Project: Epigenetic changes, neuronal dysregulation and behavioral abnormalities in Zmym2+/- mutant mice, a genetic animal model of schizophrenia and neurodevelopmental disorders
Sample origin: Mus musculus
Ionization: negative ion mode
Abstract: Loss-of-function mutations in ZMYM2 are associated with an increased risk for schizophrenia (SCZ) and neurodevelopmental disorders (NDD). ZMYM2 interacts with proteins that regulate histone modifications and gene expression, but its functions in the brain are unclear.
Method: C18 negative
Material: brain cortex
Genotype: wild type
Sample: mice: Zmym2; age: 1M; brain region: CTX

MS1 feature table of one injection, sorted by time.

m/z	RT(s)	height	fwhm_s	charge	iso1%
112.985	734	8.7e5	6	-	-
122.976	734	8.4e5	5	-	-
201.906	734	4.0e5	56	-	-
118.918	736	1.5e6	2	-	-
89.024	736	6.9e5	3	-	-
118.927	736	7.8e5	2	-	-
554.345	737	7.3e5	3	1	28
277.144	737	7.3e5	3	1	17
463.301	737	1.1e6	6	-	-
106.041	737	3.9e5	2	-	-
118.927	738	8.1e5	3	-	-
89.024	740	6.1e5	1	-	-
122.976	740	8.3e5	4	-	-
118.927	740	8.2e5	1	-	-
269.212	740	6.8e5	4	1	17
592.360	740	4.5e5	3	1	32
106.041	740	4.1e5	1	-	-
112.986	741	8.2e5	3	1	4
271.227	741	4.9e5	3	1	18
319.227	741	4.4e5	3	1	27
122.976	742	8.6e5	4	-	-
112.986	742	8.5e5	2	-	-
118.918	743	1.6e6	4	-	-
118.927	743	8.1e5	2	-	-
89.024	743	6.9e5	3	-	-
112.986	744	8.9e5	2	-	-
106.041	744	5.3e5	1	-	-
106.005	744	4.6e5	112	-	-
297.243	744	3.4e5	6	1	20
112.986	745	8.2e5	2	-	-
834.528	745	5.2e5	173	-	-
122.976	745	8.7e5	2	-	-
112.985	746	8.7e5	1	-	-
106.041	746	5.4e5	1	-	-
826.559	747	8.4e5	137	-	-
118.927	747	8.3e5	5	-	-
118.927	749	8.1e5	2	-	-
89.024	749	6.9e5	7	1	4
118.927	750	8.5e5	3	-	-
106.041	751	1.5e6	1	-	-
156.996	752	4.3e5	2	-	-
112.985	752	9.5e5	17	-	-
118.927	752	8.4e5	1	-	-
89.024	753	6.9e5	5	-	-
106.041	753	1.0e6	2	-	-
199.170	754	1.1e6	3	1	14
118.927	754	8.0e5	1	-	-
269.212	754	7.6e5	3	1	19
83.025	755	3.5e5	1	-	-
118.927	757	8.3e5	3	-	-
122.976	759	8.7e5	2	-	-
118.927	759	7.8e5	2	-	-
89.024	759	6.6e5	5	-	-
548.295	759	3.8e5	3	1	26
580.233	759	3.5e5	3	1	36
106.041	759	1.4e6	1	-	-
122.976	760	9.6e5	4	-	-
121.999	760	8.8e5	20	-	-
165.040	760	6.2e5	3	-	-
118.927	760	7.9e5	3	-	-
106.041	761	6.0e5	1	-	-
585.351	763	4.7e5	3	1	31
640.291	763	3.7e5	3	1	36
89.024	763	6.4e5	2	-	-
106.041	763	4.2e5	1	-	-
118.918	765	1.2e6	6	-	-
89.024	765	6.8e5	5	-	-
112.985	765	9.0e5	4	-	-
106.004	767	5.4e5	14	-	-
106.041	768	9.9e5	1	-	-
112.985	768	9.3e5	4	1	3
89.024	769	6.5e5	3	-	-
118.927	769	7.7e5	17	-	-
299.259	771	2.1e6	3	1	20
106.004	772	5.3e5	1	-	-
106.004	773	5.3e5	2	-	-
112.985	773	8.9e5	5	1	3
122.976	774	9.6e5	2	-	-
269.212	774	6.6e5	3	1	17
121.999	774	9.1e5	3	-	-
806.582	774	5.3e5	115	-	-
106.004	775	5.5e5	4	1	5
778.559	775	8.0e5	122	1	44
827.563	775	4.3e5	102	-	-
580.233	775	1.8e6	3	1	35
548.295	775	1.7e6	3	1	27
565.286	775	6.6e5	3	1	24
578.275	775	4.0e5	3	1	28
122.976	775	9.0e5	1	-	-
106.041	776	1.9e6	1	1	5
151.014	776	1.1e6	136	-	-
118.918	776	9.7e5	2	-	-
89.024	777	6.6e5	5	-	-
118.918	778	8.0e5	3	-	-
585.350	779	2.5e6	3	1	28
640.291	779	1.7e6	3	1	38
582.376	779	1.6e6	3	1	31
508.339	779	1.1e6	3	1	24
636.348	779	1.0e6	3	1	32
122.976	779	9.9e5	4	-	-
558.332	779	9.2e5	3	1	28
620.322	779	5.9e5	3	1	26
89.024	779	7.4e5	5	-	-
297.243	780	3.9e5	3	-	-
249.185	781	3.6e5	3	1	20
118.918	783	9.4e5	3	-	-
89.024	785	6.7e5	2	-	-
112.985	786	9.4e5	11	-	-
118.927	786	7.5e5	5	-	-
118.918	786	8.9e5	2	-	-
106.004	786	6.2e5	12	-	-
106.041	786	3.0e6	1	-	-
151.014	787	1.1e6	7	-	-
112.985	787	9.6e5	4	-	-
299.201	787	8.2e5	3	1	18
89.024	787	6.8e5	3	1	5
118.918	788	8.2e5	2	-	-
83.025	788	6.4e5	1	-	-
107.036	788	3.6e5	1	-	-
297.243	789	6.6e5	7	-	-
249.149	789	5.3e5	3	1	17
106.004	789	6.2e5	4	-	-
118.918	790	8.7e5	2	-	-
118.927	790	6.6e5	2	-	-
106.041	791	2.0e6	1	-	-
83.025	791	4.3e5	1	-	-
112.985	791	9.4e5	4	-	-
832.606	791	3.6e5	106	-	-
89.024	792	7.6e5	5	-	-
106.041	793	2.3e6	1	1	5
118.918	793	7.9e5	5	-	-
506.324	793	3.5e5	4	1	31
89.024	794	7.1e5	1	-	-
112.985	795	1.1e6	5	-	-
594.376	795	5.6e5	4	1	32
106.005	796	6.3e5	2	-	-
118.918	797	7.5e5	2	-	-
89.024	797	6.7e5	1	-	-
83.025	797	7.4e5	1	-	-
107.036	797	3.8e5	2	-	-
109.041	797	3.5e5	2	-	-
122.976	798	9.9e5	1	-	-
89.024	798	7.1e5	1	-	-
118.927	798	6.3e5	1	-	-
145.050	798	3.8e5	3	-	-
118.927	799	7.2e5	3	-	-
269.212	800	8.2e5	3	1	19
297.243	800	5.0e5	3	-	-
112.985	800	1.1e6	3	-	-
106.004	800	7.0e5	3	-	-
469.210	801	5.5e5	8	-	-
106.041	801	1.4e6	1	-	-
106.004	801	6.4e5	2	-	-
121.999	802	1.2e6	30	-	-
118.918	802	6.3e5	2	-	-
106.041	803	1.1e6	1	-	-
112.985	803	1.0e6	3	-	-
118.918	804	6.3e5	1	-	-
106.041	804	1.8e6	1	-	-
271.227	804	7.6e5	3	1	15
118.918	805	6.6e5	4	-	-
118.927	805	7.4e5	11	-	-
89.024	806	7.0e5	9	-	-
106.041	806	1.9e6	1	-	-
121.999	806	1.1e6	1	-	-
297.243	806	4.4e5	3	1	19
112.985	807	1.1e6	4	-	-
106.041	808	1.8e6	1	-	-
121.999	808	1.1e6	2	-	-
805.578	809	1.9e6	137	-	-
776.544	809	7.6e5	122	-	-
766.538	809	5.4e5	116	-	-
118.918	809	6.0e5	2	-	-
112.985	810	1.0e6	3	-	-
106.004	810	7.2e5	8	-	-
83.025	810	3.8e5	1	-	-
106.004	811	6.9e5	3	-	-
112.985	812	1.1e6	3	-	-
118.918	812	5.4e5	5	-	-
118.927	813	7.1e5	2	-	-
118.927	815	6.9e5	1	-	-
112.985	816	1.1e6	4	-	-
89.024	816	7.2e5	12	-	-
106.004	816	7.0e5	2	-	-
129.976	816	4.3e5	77	-	-
118.927	817	7.3e5	4	-	-
118.918	818	4.9e5	4	-	-
151.014	818	1.4e6	28	-	-
83.025	818	8.5e5	1	-	-
107.036	818	4.0e5	1	-	-
109.040	818	3.8e5	1	-	-
112.985	819	1.1e6	6	-	-
106.005	820	7.6e5	5	-	-
89.024	821	7.5e5	5	-	-
96.960	822	3.1e6	4	-	-
529.279	822	2.9e6	2	1	31
122.976	822	1.2e6	27	-	-
790.536	822	6.2e5	70	-	-
777.547	822	3.9e5	70	-	-
747.515	822	3.4e5	48	-	-
